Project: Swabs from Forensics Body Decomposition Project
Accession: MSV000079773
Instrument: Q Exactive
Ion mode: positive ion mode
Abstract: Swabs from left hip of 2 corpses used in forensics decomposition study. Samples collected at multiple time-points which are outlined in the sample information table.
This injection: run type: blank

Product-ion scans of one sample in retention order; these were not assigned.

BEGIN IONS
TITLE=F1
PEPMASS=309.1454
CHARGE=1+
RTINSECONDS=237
309.1456 100
286.9259 18
265.1851 4
245.0705 4
210.1488 34
202.8039 3
182.1546 11
175.0776 16
113.1215 3
83.0870 5
81.0711 4
80.9491 4
END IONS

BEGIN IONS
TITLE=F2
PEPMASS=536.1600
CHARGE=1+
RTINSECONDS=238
416.0381 4
415.0432 5
345.9811 10
344.9817 12
300.0612 25
299.0612 100
283.0330 5
281.0550 11
239.0976 4
223.0667 11
167.0554 32
149.0469 12
91.0578 20
END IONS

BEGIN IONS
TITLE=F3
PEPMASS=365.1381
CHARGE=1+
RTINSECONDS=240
365.1364 100
274.3024 4
224.9419 8
206.9298 10
200.2402 17
140.0698 19
129.0596 3
90.9780 14
END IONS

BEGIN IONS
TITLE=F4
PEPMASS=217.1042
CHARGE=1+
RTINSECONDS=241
217.1046 100
212.9551 2
203.1451 1
200.1301 1
194.9435 16
190.9655 5
172.9539 11
172.1354 7
157.0280 4
154.9433 4
126.1289 1
105.0348 4
81.0708 1
80.9490 5
END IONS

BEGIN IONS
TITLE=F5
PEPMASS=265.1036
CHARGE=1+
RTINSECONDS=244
265.1044 100
237.1004 11
234.1524 2
220.9086 5
220.0964 2
219.0901 11
206.1175 10
188.1092 2
136.0757 15
131.0722 6
121.1027 2
120.0822 7
109.1022 2
95.0868 3
END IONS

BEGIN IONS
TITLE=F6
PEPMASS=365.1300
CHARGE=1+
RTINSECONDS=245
365.1344 100
265.0847 5
244.7677 5
224.9413 7
206.9310 6
201.2438 5
200.2394 19
157.1236 5
140.0684 62
100.0758 4
90.9778 18
83.0868 5
80.9489 5
END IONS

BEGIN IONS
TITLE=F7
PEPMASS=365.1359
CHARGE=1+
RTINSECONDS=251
365.1356 100
224.9410 5
220.1277 4
206.9308 15
200.2400 7
193.8575 3
183.1667 4
140.0694 14
132.0309 4
127.1549 4
90.9777 8
END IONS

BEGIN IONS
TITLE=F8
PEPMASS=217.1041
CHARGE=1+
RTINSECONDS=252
217.1046 100
203.1448 2
194.9438 12
190.9659 2
177.0200 1
172.9535 9
172.1331 7
157.0277 3
154.9430 2
141.0018 3
126.1288 1
95.0506 4
81.0709 2
80.9490 4
END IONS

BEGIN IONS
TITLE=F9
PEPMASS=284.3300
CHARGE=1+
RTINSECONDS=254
261.0448 10
239.0606 12
204.9359 10
186.2219 100
175.0794 8
172.0605 65
152.0585 9
99.0818 44
95.0501 8
89.0610 9
83.0866 9
81.0709 9
80.9489 15
END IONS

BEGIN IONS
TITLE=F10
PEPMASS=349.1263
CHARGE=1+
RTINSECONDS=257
349.1267 100
341.2793 5
335.3882 4
282.9113 5
250.9410 5
242.7783 4
232.9273 5
173.0704 10
113.0607 5
104.9075 5
90.9779 27
82.9458 6
END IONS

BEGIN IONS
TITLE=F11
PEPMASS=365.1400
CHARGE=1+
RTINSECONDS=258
365.1361 100
319.1460 6
301.1360 5
224.9416 8
206.9315 4
200.2401 17
140.0689 8
90.9778 18
80.9489 5
79.0760 4
END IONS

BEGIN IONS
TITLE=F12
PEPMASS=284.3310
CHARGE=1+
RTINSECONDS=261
245.0784 100
240.2318 75
240.1624 6
233.9318 5
186.2218 80
172.0629 32
158.8102 6
99.0818 31
95.0866 7
89.0610 6
84.9606 6
83.0866 8
81.0710 6
80.9489 8
END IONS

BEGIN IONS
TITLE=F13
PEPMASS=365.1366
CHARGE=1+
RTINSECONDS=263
365.1349 100
224.9428 6
206.9310 14
200.2401 16
188.9221 4
145.1527 4
140.0694 5
90.9779 14
END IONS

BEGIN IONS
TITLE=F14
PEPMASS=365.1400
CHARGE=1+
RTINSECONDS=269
365.1347 100
224.9411 14
206.9299 12
200.2404 25
140.0698 6
90.9780 27
82.9460 4
80.9488 6
END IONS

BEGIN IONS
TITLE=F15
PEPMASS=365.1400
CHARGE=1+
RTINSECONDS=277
365.1352 100
318.9316 7
224.9415 8
221.0878 6
206.9295 15
200.2373 38
190.2120 7
132.9291 5
90.9779 34
82.8666 5
80.9489 8
END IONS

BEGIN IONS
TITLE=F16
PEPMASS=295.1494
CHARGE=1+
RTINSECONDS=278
277.2204 18
254.1441 17
250.9384 81
232.9279 100
214.9209 14
213.1165 22
204.9359 19
109.1024 13
95.0869 14
90.9780 16
84.9609 15
83.0866 13
81.0712 17
80.9490 15
END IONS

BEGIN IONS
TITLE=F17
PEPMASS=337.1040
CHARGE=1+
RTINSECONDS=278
337.1041 100
314.9305 1
296.1513 8
286.2349 1
232.9292 1
222.0785 3
213.1155 1
176.0703 6
151.0976 1
149.0709 8
130.0664 3
95.0868 1
82.9458 1
80.9492 4
END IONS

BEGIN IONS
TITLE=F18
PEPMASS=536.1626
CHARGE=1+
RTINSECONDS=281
416.0390 5
415.0392 5
344.9819 14
301.0641 6
300.0634 30
299.0614 100
282.0576 5
281.0545 11
239.0985 11
225.0450 5
223.0666 11
167.0552 39
149.0459 6
91.0586 16
END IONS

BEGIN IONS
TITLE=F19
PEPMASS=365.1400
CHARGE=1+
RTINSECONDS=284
365.1368 100
321.1689 13
307.6905 5
293.0945 4
239.0054 4
238.9513 4
206.9310 5
200.2402 27
140.0699 5
122.0950 4
114.0338 5
108.0128 4
90.9778 9
80.9488 8
END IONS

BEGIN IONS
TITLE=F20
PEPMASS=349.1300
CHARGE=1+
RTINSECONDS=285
349.1267 100
220.9371 3
173.0704 15
90.9779 20
82.9460 6
80.9486 4
END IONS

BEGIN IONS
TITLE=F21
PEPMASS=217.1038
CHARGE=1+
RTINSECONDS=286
217.1045 100
194.9864 1
194.9457 5
176.9740 1
172.9538 8
172.1333 10
157.0279 5
154.9432 2
126.1292 4
95.0504 2
90.9780 3
82.9462 4
81.0709 3
80.9485 10
END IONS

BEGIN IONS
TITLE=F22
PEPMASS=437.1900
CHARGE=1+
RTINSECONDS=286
437.1933 100
303.1192 13
201.2427 2
200.2396 7
80.9491 2
75.0706 1
END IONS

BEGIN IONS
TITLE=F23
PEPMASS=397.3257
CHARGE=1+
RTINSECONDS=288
397.3253 26
380.3162 39
379.3136 100
119.0858 9
80.9491 6
END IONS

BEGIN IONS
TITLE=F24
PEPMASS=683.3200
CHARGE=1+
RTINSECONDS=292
683.3170 59
429.0891 36
418.9997 9
360.0345 20
359.0280 100
355.0760 25
343.0016 6
299.0626 13
285.0134 21
239.0947 32
225.0430 31
167.0555 30
149.0458 6
91.0580 58
END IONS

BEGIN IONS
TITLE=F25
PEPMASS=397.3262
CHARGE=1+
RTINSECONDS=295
397.3247 23
381.3144 5
380.3165 34
379.3137 100
END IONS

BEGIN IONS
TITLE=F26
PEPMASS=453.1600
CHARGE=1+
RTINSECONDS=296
414.2763 13
413.2664 100
301.1407 20
140.0696 12
80.9488 8
END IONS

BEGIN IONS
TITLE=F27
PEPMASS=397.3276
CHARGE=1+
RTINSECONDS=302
397.3247 23
381.3169 7
380.3164 41
379.3137 100
128.0545 5
END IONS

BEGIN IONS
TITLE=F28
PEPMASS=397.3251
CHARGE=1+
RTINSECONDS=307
397.3243 24
381.3139 6
380.3163 37
379.3136 100
296.2945 47
END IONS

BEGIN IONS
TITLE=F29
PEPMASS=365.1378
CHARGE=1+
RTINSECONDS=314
365.1360 100
325.2156 2
325.1807 6
321.2070 2
321.1722 4
319.2294 9
201.2439 3
200.2370 22
159.1183 3
109.1025 4
95.0866 3
89.0610 3
81.0709 3
80.9490 7
END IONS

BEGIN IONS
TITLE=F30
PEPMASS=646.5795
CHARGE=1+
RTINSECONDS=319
336.1343 18
335.1248 100
138.0564 11
137.0695 6
END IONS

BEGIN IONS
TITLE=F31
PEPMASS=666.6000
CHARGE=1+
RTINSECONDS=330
644.5896 8
643.5872 12
392.3077 6
391.3054 17
172.0135 10
171.0138 100
155.0189 21
153.0033 11
END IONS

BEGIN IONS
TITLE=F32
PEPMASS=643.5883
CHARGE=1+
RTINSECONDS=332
643.5887 17
407.3072 4
392.3092 8
391.3061 23
343.2219 11
172.0136 14
171.0138 100
155.0190 22
153.0033 14
133.0874 6
89.0602 9
85.1026 5
END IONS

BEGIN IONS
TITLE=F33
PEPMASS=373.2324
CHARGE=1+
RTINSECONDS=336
373.2322 24
328.2300 23
327.2267 100
90.9771 62
END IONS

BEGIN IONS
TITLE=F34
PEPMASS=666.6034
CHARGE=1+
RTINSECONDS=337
644.5897 6
643.5873 10
392.3074 5
391.3054 15
172.0136 10
171.0138 100
155.0189 21
153.0032 11
END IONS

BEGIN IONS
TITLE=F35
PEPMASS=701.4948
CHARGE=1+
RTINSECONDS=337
561.4861 10
547.4827 4
374.2351 23
373.2320 100
328.2304 21
327.2267 82
133.0876 4
90.9771 40
89.0602 10
81.0711 4
END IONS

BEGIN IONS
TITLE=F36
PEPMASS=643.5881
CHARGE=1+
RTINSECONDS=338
643.5892 14
392.3102 7
391.3057 16
172.0164 9
171.0138 100
155.0190 22
153.0033 13
133.0862 5
89.0603 9
END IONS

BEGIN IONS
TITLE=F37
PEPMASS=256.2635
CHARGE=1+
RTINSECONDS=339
256.2674 100
214.2194 1
145.1782 1
144.1746 10
130.1227 1
116.1072 2
109.1016 1
102.0917 6
97.1015 1
95.0859 1
88.0762 10
85.1017 1
83.0861 1
81.0703 1
END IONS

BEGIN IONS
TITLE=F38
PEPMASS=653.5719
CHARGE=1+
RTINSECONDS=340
653.5715 100
186.0330 8
185.0295 61
172.0166 4
171.0139 34
169.0347 15
167.0189 12
155.0191 10
153.0033 6
END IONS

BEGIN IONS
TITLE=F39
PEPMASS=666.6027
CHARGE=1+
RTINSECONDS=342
644.5896 7
643.5872 11
392.3077 5
391.3055 16
172.0135 11
171.0138 100
155.0189 21
153.0033 11
END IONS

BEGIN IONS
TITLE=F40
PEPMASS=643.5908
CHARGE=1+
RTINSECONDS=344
392.3145 7
391.3038 15
173.0128 5
172.0139 12
171.0138 100
155.0187 19
153.0037 14
133.0872 6
98.9847 13
89.0603 13
85.1023 8
END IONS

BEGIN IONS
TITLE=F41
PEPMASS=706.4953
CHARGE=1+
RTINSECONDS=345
664.4568 21
663.4530 38
608.3944 26
607.3906 58
552.3311 22
551.3278 52
496.2690 39
495.2655 100
440.2062 19
439.2030 58
384.1438 9
383.1405 31
327.0771 10
END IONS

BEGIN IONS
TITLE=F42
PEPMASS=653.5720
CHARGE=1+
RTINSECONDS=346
653.5715 100
186.0297 8
185.0295 68
172.0145 4
171.0139 41
169.0348 19
167.0189 12
155.0189 10
153.0033 6
END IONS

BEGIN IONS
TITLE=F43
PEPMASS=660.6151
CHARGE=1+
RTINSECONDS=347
645.5901 6
644.5896 26
643.5873 39
469.3531 4
407.3009 5
392.3071 8
391.3055 24
213.1120 11
175.0965 4
172.0162 11
171.0139 100
155.0190 22
153.0033 14
83.0861 4
END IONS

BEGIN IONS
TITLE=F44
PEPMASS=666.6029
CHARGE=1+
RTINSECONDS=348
644.5895 7
643.5869 10
392.3076 6
391.3054 15
172.0135 11
171.0138 100
155.0189 22
153.0033 12
END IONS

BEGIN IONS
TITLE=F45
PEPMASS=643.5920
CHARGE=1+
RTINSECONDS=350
392.3153 8
391.3046 15
172.0165 14
171.0138 100
155.0189 19
153.0030 13
133.0873 8
98.9846 15
95.0868 8
89.0601 15
85.1024 7
END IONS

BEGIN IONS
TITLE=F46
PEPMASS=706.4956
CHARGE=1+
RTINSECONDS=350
665.4721 4
664.4579 19
663.4532 34
608.3937 25
607.3907 50
552.3337 21
551.3293 51
496.2682 34
495.2657 100
440.2059 16
439.2027 51
384.1490 4
383.1408 28
327.0772 13
END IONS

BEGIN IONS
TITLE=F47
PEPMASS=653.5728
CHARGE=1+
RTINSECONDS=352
653.5716 100
186.0328 8
185.0296 66
172.0166 3
171.0139 36
169.0346 20
167.0189 12
155.0192 7
153.0038 5
END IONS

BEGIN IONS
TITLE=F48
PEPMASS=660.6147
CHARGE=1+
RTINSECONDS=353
645.5898 7
644.5902 22
643.5882 38
497.3847 4
407.3000 4
392.3090 7
391.3053 20
213.1124 7
172.0164 12
171.0140 100
155.0191 22
153.0034 13
END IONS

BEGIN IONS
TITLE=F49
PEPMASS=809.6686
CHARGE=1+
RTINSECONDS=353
809.6658 100
770.6888 2
769.6879 6
447.3521 2
274.9931 2
270.9970 2
268.9827 7
268.9568 1
264.2713 2
254.9669 4
247.0147 2
229.0013 10
214.9884 4
213.0095 3
END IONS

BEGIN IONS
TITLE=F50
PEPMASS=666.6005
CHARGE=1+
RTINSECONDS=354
644.5896 7
643.5874 10
392.3079 6
391.3055 14
172.0137 11
171.0139 100
155.0190 21
153.0033 11
END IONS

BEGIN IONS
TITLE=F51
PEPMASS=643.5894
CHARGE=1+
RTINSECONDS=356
609.4449 5
392.3122 5
391.3060 18
213.1154 10
172.0165 12
171.0139 100
155.0190 17
153.0034 16
133.0868 5
98.9846 23
95.0868 10
89.0604 16
85.1023 10
83.0867 5
END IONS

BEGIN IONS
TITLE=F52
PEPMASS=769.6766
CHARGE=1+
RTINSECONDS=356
769.6755 43
248.9944 8
247.0119 31
234.0002 5
232.9964 23
230.9794 8
230.0018 16
229.0013 100
228.9798 5
215.9889 6
214.9857 38
213.0065 33
198.9910 15
197.0119 15
END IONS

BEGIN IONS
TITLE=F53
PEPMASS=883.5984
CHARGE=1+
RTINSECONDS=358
434.3002 37
433.2977 100
409.1704 14
325.0770 17
267.0901 14
254.9990 17
254.9628 22
247.0159 20
240.9834 18
229.0013 71
214.9855 24
213.0064 20
147.1198 29
91.0578 15
END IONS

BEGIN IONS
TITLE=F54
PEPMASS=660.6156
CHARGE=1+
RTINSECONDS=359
645.5892 5
644.5898 20
643.5875 30
392.3077 7
391.3054 18
172.0137 11
171.0139 100
155.0190 21
153.0033 15
END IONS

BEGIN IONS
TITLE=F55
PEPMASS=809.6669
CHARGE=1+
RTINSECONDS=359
809.6653 100
770.6714 8
769.6760 16
289.0098 6
274.9935 6
272.9778 6
270.9930 9
268.9779 16
254.9627 15
247.0122 8
232.9997 7
229.0014 23
214.9854 14
213.0060 9
END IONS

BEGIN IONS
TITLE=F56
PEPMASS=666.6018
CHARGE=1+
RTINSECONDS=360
644.5895 8
643.5870 13
392.3075 6
391.3054 18
172.0135 11
171.0138 100
155.0189 22
153.0033 12
END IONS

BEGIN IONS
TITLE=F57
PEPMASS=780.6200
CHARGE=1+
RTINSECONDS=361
602.4891 43
601.4854 90
434.3014 18
433.2980 52
281.1051 15
267.0944 14
255.0029 13
247.0121 26
232.9998 13
230.0016 15
229.0011 100
214.9856 32
213.0061 27
197.0120 18
END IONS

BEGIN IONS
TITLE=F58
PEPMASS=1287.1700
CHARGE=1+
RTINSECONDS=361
939.8637 6
938.8627 12
937.8624 6
644.5910 14
643.5863 20
392.3066 7
391.3064 13
254.9627 5
229.0010 14
173.0136 5
172.0160 14
171.0138 100
155.0190 20
153.0033 14
END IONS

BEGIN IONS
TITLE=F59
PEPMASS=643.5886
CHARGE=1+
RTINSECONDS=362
643.5961 13
392.3140 4
391.3120 13
213.1144 4
172.0163 13
171.0138 100
155.0191 19
153.0053 13
133.0875 10
98.9846 33
95.0869 4
89.0610 14
85.1022 4
81.0709 8
END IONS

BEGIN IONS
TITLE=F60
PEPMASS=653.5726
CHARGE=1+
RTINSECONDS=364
653.5717 100
186.0302 13
185.0296 97
172.0162 4
171.0138 52
169.0346 22
167.0191 18
155.0191 13
153.0031 8
END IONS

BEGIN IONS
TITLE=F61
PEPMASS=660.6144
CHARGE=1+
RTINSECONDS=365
644.5895 15
643.5875 27
407.3005 4
392.3080 5
391.3059 16
172.0162 11
171.0139 100
155.0190 18
153.0034 15
END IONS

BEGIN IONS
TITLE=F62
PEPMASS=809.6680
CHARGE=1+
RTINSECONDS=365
809.6655 100
770.6854 3
769.6785 8
759.5680 2
408.2022 1
382.3255 1
289.0073 1
274.9930 1
270.9976 1
268.9830 4
254.9662 5
247.0130 1
229.0053 5
214.9879 2
END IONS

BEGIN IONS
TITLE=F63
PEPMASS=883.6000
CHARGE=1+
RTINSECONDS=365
579.3766 15
434.2996 35
433.2980 100
325.0770 14
267.0903 13
254.9985 16
254.9622 19
247.0125 17
232.9963 14
229.0013 59
214.9855 26
213.0062 18
147.1217 25
91.0578 14
END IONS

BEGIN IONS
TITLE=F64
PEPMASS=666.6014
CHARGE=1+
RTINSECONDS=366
644.5895 6
643.5868 10
392.3078 6
391.3055 15
172.0136 11
171.0139 100
155.0190 22
153.0033 11
END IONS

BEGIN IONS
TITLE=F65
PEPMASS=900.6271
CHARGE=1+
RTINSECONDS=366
579.3738 10
509.2970 10
434.2999 37
433.2983 100
325.0769 13
281.1051 13
267.0897 11
254.9627 13
247.0121 12
229.0014 51
214.9855 17
213.0066 15
147.1200 20
91.0579 10
END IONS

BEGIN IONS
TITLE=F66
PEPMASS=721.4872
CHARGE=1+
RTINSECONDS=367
721.4843 100
533.3790 14
437.2204 10
227.1310 8
217.2013 11
211.0974 14
165.1327 3
147.1198 36
133.1056 4
125.0967 5
105.0745 15
93.0375 3
91.0580 22
83.0866 6
END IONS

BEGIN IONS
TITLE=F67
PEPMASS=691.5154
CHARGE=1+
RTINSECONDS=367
691.5126 100
651.6071 2
545.4629 3
505.3523 2
463.3116 7
436.2807 4
435.2796 10
356.2537 2
169.0471 19
97.1025 3
95.0869 10
85.1025 3
83.0866 3
81.0708 4
END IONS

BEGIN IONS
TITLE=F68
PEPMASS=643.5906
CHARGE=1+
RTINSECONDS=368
392.3147 9
391.3044 16
172.0138 16
171.0139 100
155.0188 22
153.0055 12
109.1023 5
98.9845 25
89.0610 13
85.1024 11
83.0865 4
81.0712 5
END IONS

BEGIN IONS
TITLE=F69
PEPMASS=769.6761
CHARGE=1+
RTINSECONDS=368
769.6749 42
248.9905 11
248.0163 5
247.0116 32
232.9962 21
230.9802 10
230.0015 17
229.0013 100
215.9857 9
214.9857 46
214.0098 5
213.0065 35
198.9915 15
197.0115 20
END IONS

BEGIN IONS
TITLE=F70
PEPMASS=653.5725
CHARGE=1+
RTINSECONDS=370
653.5714 100
187.0288 3
186.0302 7
185.0295 66
172.0164 4
171.0139 35
169.0347 18
167.0191 11
155.0191 9
153.0034 6
END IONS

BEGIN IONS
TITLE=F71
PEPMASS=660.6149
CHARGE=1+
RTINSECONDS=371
645.5869 5
644.5898 21
643.5877 34
407.3000 4
392.3073 6
391.3057 20
172.0163 11
171.0139 100
155.0190 21
153.0033 13
END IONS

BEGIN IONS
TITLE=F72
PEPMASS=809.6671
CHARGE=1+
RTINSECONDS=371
809.6652 100
770.6888 3
769.6877 7
407.3686 2
274.9937 2
272.9758 2
270.9984 2
268.9821 7
254.9670 7
247.0136 4
232.9980 4
229.0014 10
214.9885 6
213.0081 2
END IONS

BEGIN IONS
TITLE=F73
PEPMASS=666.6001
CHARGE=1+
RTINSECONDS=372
644.5892 8
643.5872 11
392.3075 6
391.3054 17
172.0135 11
171.0138 100
155.0189 21
153.0033 11
END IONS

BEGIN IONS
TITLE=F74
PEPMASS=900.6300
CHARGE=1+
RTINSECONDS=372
579.3746 14
434.3000 34
433.2983 100
409.1716 10
325.0770 12
267.0893 9
254.9992 11
254.9640 13
247.0110 12
229.0012 49
214.9857 15
213.0064 14
147.1199 15
91.0579 10
END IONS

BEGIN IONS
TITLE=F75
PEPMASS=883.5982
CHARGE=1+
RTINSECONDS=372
434.2992 32
433.2982 100
409.1725 11
325.0756 20
281.1057 14
267.0899 14
254.9990 12
254.9628 21
247.0117 15
229.0013 63
214.9853 19
213.0065 17
147.1200 25
91.0579 13
END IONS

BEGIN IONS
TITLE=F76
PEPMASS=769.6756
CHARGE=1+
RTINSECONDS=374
769.6741 56
248.9948 8
248.0117 6
247.0117 32
232.9963 23
230.9832 10
230.0017 17
229.0014 100
215.9889 6
214.9856 44
214.0103 6
213.0063 28
198.9909 12
197.0117 19
END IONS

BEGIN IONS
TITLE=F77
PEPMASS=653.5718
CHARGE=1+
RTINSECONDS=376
653.5715 100
186.0329 11
185.0296 93
172.0163 6
171.0139 55
169.0347 24
167.0212 16
155.0189 14
153.0034 8
END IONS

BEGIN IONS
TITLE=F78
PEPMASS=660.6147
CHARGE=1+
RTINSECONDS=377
645.5901 6
644.5897 26
643.5871 37
407.3005 5
392.3082 7
391.3054 23
172.0163 12
171.0138 100
155.0189 21
153.0032 16
END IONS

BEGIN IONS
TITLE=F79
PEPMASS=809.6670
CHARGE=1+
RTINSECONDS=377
809.6655 100
770.6896 2
769.6743 6
270.9987 3
268.9791 6
256.9813 1
254.9623 6
248.9932 1
232.9995 3
230.9826 2
229.0012 9
214.9884 4
213.0092 2
197.0135 2
END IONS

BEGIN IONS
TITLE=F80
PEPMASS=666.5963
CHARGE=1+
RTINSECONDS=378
644.5901 5
643.5868 8
392.3077 4
391.3055 13
172.0135 11
171.0138 100
155.0189 21
153.0032 11
END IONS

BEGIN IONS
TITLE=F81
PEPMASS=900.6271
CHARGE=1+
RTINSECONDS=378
579.3738 12
434.2996 35
433.2981 100
325.0769 13
283.0841 11
281.1052 10
267.0900 13
254.9624 12
247.0116 10
240.9842 10
229.0013 48
214.9856 16
213.0065 13
147.1199 19
END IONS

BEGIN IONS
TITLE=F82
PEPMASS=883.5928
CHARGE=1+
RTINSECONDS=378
434.2995 35
433.2981 100
325.0768 19
281.1053 19
267.0895 14
256.9801 14
254.9627 29
247.0118 19
240.9831 13
229.0013 71
214.9855 26
213.0067 22
147.1200 25
91.0579 21
END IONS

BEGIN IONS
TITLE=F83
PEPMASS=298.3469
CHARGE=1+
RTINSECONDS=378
298.3457 100
283.1800 5
187.2269 2
186.2214 19
135.1181 2
133.0871 4
109.1024 2
102.1289 1
97.1026 3
95.0868 4
89.0610 5
87.0452 4
83.0867 3
81.0711 2
END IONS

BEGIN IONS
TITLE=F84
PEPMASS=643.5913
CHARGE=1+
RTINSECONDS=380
392.3141 5
391.3120 14
172.0168 13
171.0138 100
155.0190 20
153.0052 14
133.0874 11
98.9846 28
95.0868 5
89.0601 19
85.1024 15
END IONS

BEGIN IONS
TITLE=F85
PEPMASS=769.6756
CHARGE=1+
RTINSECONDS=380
769.6746 64
435.2842 5
248.9904 9
248.0154 6
247.0117 31
232.9959 26
230.9828 6
230.0012 17
229.0012 100
215.9889 7
214.9854 43
213.0063 36
198.9905 12
197.0117 18
END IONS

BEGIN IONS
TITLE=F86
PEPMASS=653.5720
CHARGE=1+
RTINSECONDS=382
653.5716 100
186.0325 9
185.0295 81
172.0166 5
171.0138 51
169.0345 21
167.0189 15
155.0189 12
153.0034 7
END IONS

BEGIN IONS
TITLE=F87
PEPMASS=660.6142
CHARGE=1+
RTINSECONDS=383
644.5895 21
643.5875 34
407.3004 4
392.3083 6
391.3052 21
172.0162 10
171.0138 100
155.0190 20
153.0033 14
END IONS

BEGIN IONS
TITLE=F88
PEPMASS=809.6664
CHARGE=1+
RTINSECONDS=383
809.6655 100
769.6740 7
274.9913 1
272.9766 1
270.9986 1
268.9822 4
254.9658 4
247.0151 3
232.9999 3
230.9828 1
229.0014 6
214.9885 4
213.0091 1
197.0134 1
END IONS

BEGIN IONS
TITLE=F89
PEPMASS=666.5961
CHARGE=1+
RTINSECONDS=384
644.5902 7
643.5870 10
392.3074 5
391.3054 14
172.0134 10
171.0138 100
155.0189 22
153.0032 11
END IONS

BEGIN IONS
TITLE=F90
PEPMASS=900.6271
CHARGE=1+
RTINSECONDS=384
579.3756 13
434.3002 37
433.2981 100
409.1713 9
325.0772 13
281.1047 13
267.0902 13
254.9625 15
247.0157 13
229.0014 50
214.9854 17
213.0064 16
147.1200 19
91.0587 10
END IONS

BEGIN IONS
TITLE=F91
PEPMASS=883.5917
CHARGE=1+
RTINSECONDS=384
579.3766 13
434.3000 32
433.2980 100
409.1711 15
325.0769 21
281.1058 13
254.9980 12
254.9621 26
247.0119 19
229.0012 60
214.9855 22
213.0066 17
147.1200 25
91.0578 17
END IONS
